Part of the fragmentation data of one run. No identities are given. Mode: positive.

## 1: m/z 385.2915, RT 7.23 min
- >50%: 385.2942
- 5-20%: 313.2058 / 331.2160
- <5%: 163.0166 / 184.0753 / 198.9679 / 216.9801 / 332.2267

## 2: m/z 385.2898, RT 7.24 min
- >50%: 385.2924
- 20-50%: 331.2158
- 5-20%: 86.0970 / 154.9410 / 162.9461 / 163.0158 / 184.0714 / 295.1951 / 313.2042 / 332.2196

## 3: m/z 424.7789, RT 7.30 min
- >50%: 343.1954
- 20-50%: 344.1985 / 361.2045
- 5-20%: 86.0972 / 125.0000 / 163.0153 / 181.0263 / 184.0748 / 359.2467 / 362.2072 / 371.2272
- <5%: 85.0295 / 85.1012 / 162.9451 / 166.0627 / 198.9681 / 216.9794 / 267.2679 / 311.2956 / 313.2065 / 319.1966 / 331.2145 / 341.2373 / 344.1572 / 345.2021 / 347.1850 / 363.2166 / 389.2361

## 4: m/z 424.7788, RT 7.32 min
- >50%: 343.1941
- 20-50%: 163.0151 / 344.1974 / 361.2057
- 5-20%: 86.0982 / 98.9835 / 124.9984 / 184.0727 / 341.2363 / 359.2481 / 362.2098 / 371.2251
- <5%: 85.0288 / 123.1163 / 164.0196 / 181.0314 / 198.9695 / 201.0464 / 216.9799 / 311.3018 / 331.2171 / 345.1988 / 360.2490 / 361.1053 / 363.2176 / 385.2784 / 389.2329 / 419.2564

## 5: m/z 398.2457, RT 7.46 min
- >50%: 398.2447
- 20-50%: 184.0750 / 339.2181
- 5-20%: 86.0984 / 163.0158 / 331.2150 / 337.2036 / 340.2253 / 357.2300
- <5%: 313.2067

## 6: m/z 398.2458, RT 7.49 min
- >50%: 398.2456
- 5-20%: 184.0746 / 339.2200 / 357.2321
- <5%: 86.0978 / 125.0003 / 163.0170 / 313.2062 / 321.2097 / 331.2166 / 337.2011 / 340.2221 / 396.2247

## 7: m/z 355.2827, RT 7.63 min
- >50%: 355.2833
- 20-50%: 184.0727
- 5-20%: 124.9984 / 264.2660 / 265.2710
- <5%: 185.0758 / 335.1898

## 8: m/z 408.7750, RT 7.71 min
- >50%: 313.2057 / 331.2151
- 20-50%: 124.9998 / 163.0163
- 5-20%: 86.0970 / 181.0270 / 184.0733 / 216.9817 / 295.1957 / 314.2117 / 331.1637 / 332.2220 / 349.2262
- <5%: 159.1153 / 333.2234 / 337.1942

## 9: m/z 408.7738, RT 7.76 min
- >50%: 331.2159
- 20-50%: 163.0166 / 184.0750 / 313.2056 / 332.2193
- 5-20%: 86.0991 / 124.9971 / 198.9726 / 295.1895 / 314.2061 / 337.2107 / 349.2294
- <5%: 181.0261 / 216.9771 / 296.1956

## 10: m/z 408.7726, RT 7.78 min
- >50%: 331.2157
- 20-50%: 163.0154 / 313.2050 / 332.2185
- 5-20%: 86.0979 / 124.9994 / 184.0722 / 198.9684 / 295.1965 / 314.2056 / 349.2210
- <5%: 216.9773 / 264.2736 / 337.2003

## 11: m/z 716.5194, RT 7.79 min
- >50%: 184.0737
- 20-50%: 575.5037
- 5-20%: 576.5097
- <5%: 95.0881 / 185.0744 / 239.2359 / 263.2367 / 577.5181

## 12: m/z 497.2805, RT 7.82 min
- >50%: 497.2782
- 20-50%: 441.2162
- 5-20%: 184.0722 / 264.2678 / 362.2606 / 362.7654 / 371.2655 / 371.7653 / 494.5629 / 495.5680
- <5%: 198.9627 / 216.9821 / 380.2719 / 385.1495 / 442.2212

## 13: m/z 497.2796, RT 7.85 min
- >50%: 497.2806
- 20-50%: 494.5678
- 5-20%: 184.0740 / 264.2691 / 322.3506 / 362.2623 / 362.7683 / 371.2639 / 371.7715 / 441.2165 / 442.2229 / 495.5720
- <5%: 216.9801 / 380.2647 / 380.7718

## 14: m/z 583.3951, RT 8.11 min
- >50%: 583.3956
- <5%: 184.0729 / 580.3651

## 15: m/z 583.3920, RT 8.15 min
- >50%: 583.3943
- 5-20%: 184.0730

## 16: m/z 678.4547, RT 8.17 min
- >50%: 678.4540
- 20-50%: 184.0742

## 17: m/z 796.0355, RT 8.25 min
- >50%: 184.0737
- 5-20%: 146.9813 / 796.0296
- <5%: 185.0774 / 651.5348 / 655.5680 / 666.4846 / 725.5625 / 726.5635 / 733.5107 / 737.4357 / 756.5482 / 782.5616 / 792.5824

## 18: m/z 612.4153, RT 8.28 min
- >50%: 612.4164
- <5%: 117.0945 / 184.0729

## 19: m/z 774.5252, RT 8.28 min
- >50%: 184.0735
- 5-20%: 146.9818 / 185.0760 / 729.4765 / 772.5268 / 774.5181
- <5%: 164.0087 / 385.2786 / 478.3311 / 504.3419 / 577.5234 / 595.4726 / 631.5068 / 730.4824 / 760.5825 / 772.5789

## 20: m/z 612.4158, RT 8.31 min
- >50%: 612.4150
- <5%: 117.0932 / 184.0728 / 313.2043 / 505.3476

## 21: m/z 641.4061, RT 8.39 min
- >50%: 641.4092
- 5-20%: 639.3965
- <5%: 184.0742 / 461.3231 / 638.4002

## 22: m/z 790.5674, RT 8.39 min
- >50%: 184.0735
- 5-20%: 146.9820 / 185.0770 / 731.4993 / 790.5699
- <5%: 86.0977 / 124.9994 / 607.5038 / 732.5002 / 733.5146 / 787.6008

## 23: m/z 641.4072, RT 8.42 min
- >50%: 641.4080
- 5-20%: 639.3913
- <5%: 184.0727 / 585.3264 / 638.3753

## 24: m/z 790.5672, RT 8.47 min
- >50%: 184.0734
- 5-20%: 146.9819 / 185.0765 / 731.4999 / 732.5031 / 790.5692
- <5%: 125.0006 / 607.5065 / 729.4837 / 733.5116 / 787.5208 / 787.6008 / 788.5467

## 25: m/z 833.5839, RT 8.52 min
- >50%: 184.0733 / 649.5174
- 20-50%: 146.9819 / 773.5101 / 833.5889
- 5-20%: 86.0974 / 341.3073 / 627.5333 / 646.4897 / 647.4919 / 650.5200 / 651.5226 / 770.4817 / 771.4874 / 774.5137 / 830.5580
- <5%: 164.9927 / 185.0761 / 489.2392 / 628.5424 / 775.5144 / 829.5551 / 831.5523

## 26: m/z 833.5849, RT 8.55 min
- >50%: 184.0733
- 20-50%: 146.9822 / 649.5168 / 773.5095 / 833.5857
- 5-20%: 86.0974 / 185.0777 / 627.5377 / 646.4893 / 647.4929 / 650.5211 / 771.4863 / 774.5127 / 830.5585
- <5%: 341.3070 / 489.2359 / 628.5400 / 651.5259 / 770.4817 / 775.5144 / 829.5579 / 831.5658

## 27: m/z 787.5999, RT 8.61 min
- >50%: 184.0735
- 20-50%: 146.9822
- 5-20%: 185.0765 / 600.5038 / 601.5090 / 724.4982 / 725.4993 / 783.5734 / 784.5753
- <5%: 86.0972 / 578.5244 / 579.5261 / 731.4999 / 785.5751 / 787.6063

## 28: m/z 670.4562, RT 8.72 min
- >50%: 670.4578
- <5%: 184.0748 / 389.2563 / 667.4200

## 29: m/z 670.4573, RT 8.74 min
- >50%: 670.4578
- <5%: 184.0742

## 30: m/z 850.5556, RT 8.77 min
- >50%: 782.5677
- 20-50%: 146.9821 / 184.0741 / 671.5013 / 723.4921 / 783.5683 / 795.4941
- 5-20%: 577.5211 / 599.4988 / 600.5047 / 649.5176 / 672.5061 / 724.4973 / 784.5701 / 789.4941 / 796.4952
- <5%: 86.0974 / 147.9854 / 164.9956 / 305.9854 / 578.5193 / 666.4982 / 672.4575 / 673.5049 / 725.5078 / 785.5714 / 848.5674 / 850.5612

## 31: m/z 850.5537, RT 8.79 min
- >50%: 782.5679
- 20-50%: 146.9821 / 184.0732 / 599.5023 / 671.5036 / 723.4934 / 783.5728 / 795.4957
- 5-20%: 86.0978 / 577.5220 / 578.5280 / 600.5082 / 649.5258 / 665.5110 / 672.5027 / 724.4960 / 784.5746 / 789.5001 / 796.4955 / 848.5773
- <5%: 164.9933 / 725.4995 / 785.5913 / 788.5010 / 790.5035 / 791.5174 / 846.5559 / 847.5630

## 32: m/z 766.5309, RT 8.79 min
- >50%: 184.0737
- 20-50%: 185.0771
- 5-20%: 146.9824 / 186.0782
- <5%: 86.0972 / 124.9998 / 625.5250 / 627.5317 / 707.4920 / 723.4954 / 756.5505 / 762.5894 / 763.5984

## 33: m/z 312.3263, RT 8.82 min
- >50%: 312.3255
- 5-20%: 88.0769

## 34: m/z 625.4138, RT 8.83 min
- >50%: 622.0295
- 20-50%: 623.0320
- 5-20%: 184.0728 / 477.9890 / 540.0101 / 558.0239 / 625.4131
- <5%: 393.9687 / 455.9914 / 475.9978 / 541.0055 / 622.9637

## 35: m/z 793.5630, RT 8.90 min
- >50%: 184.0734
- 5-20%: 146.9824 / 185.0762 / 599.5021 / 621.4891 / 651.5348 / 723.4972 / 745.4765 / 782.5676 / 783.5701
- <5%: 86.0970 / 124.9998 / 577.5181 / 622.4889 / 652.5367 / 655.5667 / 724.4947 / 731.5009 / 732.4997 / 733.5124 / 746.4819 / 790.5708 / 791.5729

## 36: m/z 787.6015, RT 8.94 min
- >50%: 184.0735
- 5-20%: 146.9820 / 185.0766 / 784.5754
- <5%: 86.0971 / 124.9999 / 186.0780 / 578.5236 / 579.5275 / 600.5057 / 601.5091 / 724.4961 / 725.5016 / 783.5700 / 785.5767

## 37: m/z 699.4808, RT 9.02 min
- >50%: 184.0733 / 699.4808
- 20-50%: 337.2743
- 5-20%: 338.2772 / 339.2884
- <5%: 125.0009 / 185.0790 / 364.2498 / 559.5114

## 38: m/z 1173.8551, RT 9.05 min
- >50%: 184.0735 / 782.5690 / 804.5525
- 20-50%: 783.5728 / 805.5544
- 5-20%: 86.0975 / 146.9825 / 185.0770 / 599.5040 / 621.4872 / 697.4771 / 723.4985 / 724.5002 / 745.4814 / 746.4782 / 756.5519 / 757.5594 / 760.5834 / 761.5908 / 784.5753 / 806.5616 / 808.5840
- <5%: 577.5235 / 622.4873 / 754.5400 / 809.5875 / 830.5628 / 832.5768

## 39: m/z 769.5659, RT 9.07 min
- >50%: 184.0736
- 5-20%: 146.9822 / 627.5358
- <5%: 86.0980 / 185.0763 / 551.5069 / 573.4836 / 577.5182 / 599.4967 / 621.4901 / 697.4761 / 707.5045 / 708.5035 / 729.4825 / 756.5519 / 766.5703

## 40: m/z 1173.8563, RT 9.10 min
- >50%: 184.0736 / 782.5685 / 804.5528
- 20-50%: 146.9824 / 723.4953 / 756.5538 / 783.5723 / 805.5544
- 5-20%: 86.0972 / 599.5004 / 621.4890 / 622.4876 / 697.4810 / 724.5010 / 745.4781 / 746.4827 / 754.5317 / 757.5540 / 760.5884 / 761.5900 / 784.5702 / 806.5624 / 808.5851 / 809.5850 / 830.5733 / 831.5684
- <5%: 185.0756 / 728.5251

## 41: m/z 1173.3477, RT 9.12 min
- >50%: 184.0735 / 782.5683 / 804.5516
- 20-50%: 146.9814 / 783.5704 / 805.5532
- 5-20%: 599.5013 / 621.4832 / 622.4847 / 697.4822 / 723.4953 / 724.4969 / 745.4770 / 746.4818 / 754.5302 / 756.5491 / 757.5588 / 760.5854 / 784.5748 / 806.5566 / 808.5835 / 809.5796 / 830.5686 / 831.5699 / 832.5836
- <5%: 185.0755 / 755.5392 / 761.5870

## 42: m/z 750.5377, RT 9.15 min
- >50%: 146.9814 / 571.4689 / 695.4616
- 20-50%: 184.0731 / 549.4890
- 5-20%: 86.0976 / 164.9915 / 361.2744 / 387.2884 / 550.4894 / 551.5005 / 572.4708 / 573.4836 / 609.5187 / 611.5386 / 696.4663 / 697.4766
- <5%: 164.0073 / 239.2381 / 359.2544 / 362.2718 / 385.2721 / 388.2941 / 390.2802 / 478.3322 / 612.5399 / 705.4917 / 748.5289

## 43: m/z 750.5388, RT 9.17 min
- >50%: 146.9820 / 695.4618
- 20-50%: 184.0735 / 549.4876 / 571.4705
- 5-20%: 86.0972 / 164.9921 / 361.2728 / 387.2903 / 550.4939 / 551.5070 / 572.4729 / 573.4850 / 611.5396 / 696.4678 / 697.4783
- <5%: 164.0086 / 185.0772 / 239.2379 / 362.2749 / 364.2582 / 388.2926 / 390.2756 / 441.2338 / 609.5229 / 612.5448 / 705.4800 / 748.5299

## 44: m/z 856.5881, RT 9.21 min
- >50%: 146.9823 / 184.0735 / 673.5199 / 856.5798
- 20-50%: 674.5200 / 797.5093 / 798.5045
- 5-20%: 86.0974 / 164.9921 / 305.9799 / 651.5424 / 652.5408 / 653.5545 / 671.5026 / 672.4956 / 675.5342 / 676.5369 / 784.5765 / 795.4960 / 799.5222 / 800.5486 / 823.5621 / 854.5626
- <5%: 147.9877 / 677.5133 / 796.4978 / 797.3977 / 854.4794

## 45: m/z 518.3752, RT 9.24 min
- >50%: 361.1944
- 20-50%: 305.1304 / 417.2553 / 473.3184
- 5-20%: 249.0692 / 362.1954 / 418.2619 / 451.3750 / 474.3251
- <5%: 452.3835

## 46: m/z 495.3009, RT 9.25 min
- >50%: 495.2990
- <5%: 184.0708

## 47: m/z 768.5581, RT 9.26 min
- >50%: 184.0736
- 20-50%: 146.9818 / 627.5355
- 5-20%: 86.0967 / 185.0765 / 599.5006 / 628.5411 / 707.4969 / 754.5340 / 756.5524 / 766.5679
- <5%: 186.0774 / 239.2349 / 551.5043 / 571.4717 / 577.5192 / 600.5074 / 625.5217 / 629.5397 / 695.4592 / 697.4827 / 708.5036 / 723.4953 / 724.5004 / 755.5424 / 757.5583 / 760.5895 / 766.5040

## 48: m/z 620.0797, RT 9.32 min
- >50%: 620.0749
- 20-50%: 540.0071
- 5-20%: 184.0730 / 393.9740 / 455.9869 / 477.9941 / 558.0191

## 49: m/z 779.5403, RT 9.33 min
- >50%: 146.9821 / 184.0736
- 20-50%: 599.5018 / 723.4937
- 5-20%: 86.0974 / 577.5193 / 597.4873 / 600.5055 / 721.4769 / 724.4980
- <5%: 164.9922 / 185.0766 / 575.5051 / 578.5225 / 598.4918 / 722.4824 / 779.5333

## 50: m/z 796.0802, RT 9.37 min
- >50%: 184.0736
- 20-50%: 146.9824 / 651.5349 / 653.5506
- 5-20%: 185.0764 / 599.5024 / 621.4883 / 652.5377 / 654.5543 / 655.5605 / 723.4942 / 733.5119 / 745.4802 / 749.5083 / 780.5535 / 782.5681 / 783.5657 / 792.5940 / 793.5873
- <5%: 86.0976 / 164.9938 / 577.5202 / 600.5037 / 622.4940 / 625.5155 / 724.4958 / 734.5122 / 735.4577

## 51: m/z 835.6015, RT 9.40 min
- >50%: 184.0735
- 5-20%: 146.9820 / 185.0766 / 649.5168 / 650.5197 / 773.5089 / 774.5142 / 832.5827 / 833.5856 / 835.6039
- <5%: 86.0972 / 627.5303 / 648.5042 / 651.5261 / 772.4966 / 775.5181 / 831.5728

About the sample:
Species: Mus musculus
Instrument: impact
Preparation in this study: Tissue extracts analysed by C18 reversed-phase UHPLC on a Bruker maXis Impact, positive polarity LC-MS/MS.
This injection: material: uterus; method: C18 RP-UHPLC positive maXis Impact
Keywords: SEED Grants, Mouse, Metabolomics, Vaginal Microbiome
